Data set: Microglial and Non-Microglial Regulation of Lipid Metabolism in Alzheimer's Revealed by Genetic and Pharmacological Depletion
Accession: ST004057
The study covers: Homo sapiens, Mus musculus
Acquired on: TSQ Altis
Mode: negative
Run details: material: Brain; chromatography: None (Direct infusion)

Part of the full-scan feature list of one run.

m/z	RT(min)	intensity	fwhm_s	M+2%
648.6	0.79	5.8e4	16	-
918.8	0.80	9.5e4	5	-
757.3	0.80	9.4e4	7	-
644.9	0.80	8.8e4	17	-
690.5	0.80	8.0e4	10	-
696.6	0.80	7.8e4	7	-
853.6	0.80	7.7e4	10	-
805.0	0.80	6.5e4	7	-
962.1	0.80	5.6e4	9	-
600.5	0.82	1.6e5	38	-
733.5	0.82	1.1e5	22	-
798.8	0.82	1.0e5	18	-
602.3	0.82	1.0e5	28	-
607.1	0.82	8.8e4	8	-
851.5	0.82	7.1e4	7	-
675.6	0.82	6.9e4	6	-
915.9	0.82	6.6e4	18	-
963.3	0.82	6.2e4	10	-
707.7	0.82	5.9e4	8	-
613.9	0.82	4.5e4	6	-
749.0	0.83	9.0e4	9	-
908.5	0.83	8.9e4	6	-
723.0	0.83	7.6e4	10	-
929.6	0.83	6.6e4	9	-
954.4	0.83	6.0e4	10	-
699.8	0.84	1.0e5	14	-
667.3	0.84	7.4e4	9	-
916.5	0.84	7.0e4	12	-
890.1	0.84	6.9e4	6	-
741.0	0.86	9.2e4	7	-
675.2	0.86	8.8e4	10	-
982.6	0.86	8.7e4	10	-
612.7	0.86	8.6e4	4	-
704.5	0.86	8.4e4	20	-
965.6	0.86	6.4e4	5	-
739.6	0.87	9.1e4	51	-
689.7	0.87	9.0e4	9	-
812.0	0.87	8.8e4	5	-
732.8	0.87	8.2e4	10	-
865.2	0.87	6.4e4	4	-
860.1	0.87	4.7e4	5	-
788.1	0.88	1.2e5	11	-
813.8	0.88	9.1e4	8	-
941.9	0.88	6.3e4	14	-
879.3	0.88	5.5e4	9	-
735.3	0.90	1.1e5	14	-
611.4	0.90	9.1e4	9	-
672.6	0.90	9.0e4	30	-
690.9	0.90	7.2e4	10	-
997.1	0.90	6.6e4	7	-
721.4	0.91	9.8e4	14	-
862.2	0.91	7.5e4	9	-
970.7	0.91	6.8e4	5	-
969.2	0.91	5.9e4	3	-
870.0	0.91	5.6e4	9	-
863.0	0.92	8.9e4	11	-
771.9	0.92	8.5e4	9	-
701.9	0.92	8.1e4	6	-
626.5	0.92	7.6e4	12	-
974.2	0.94	6.0e4	14	-
647.7	0.95	7.2e4	17	-
958.6	0.95	6.7e4	14	-
639.9	0.96	7.6e4	10	-
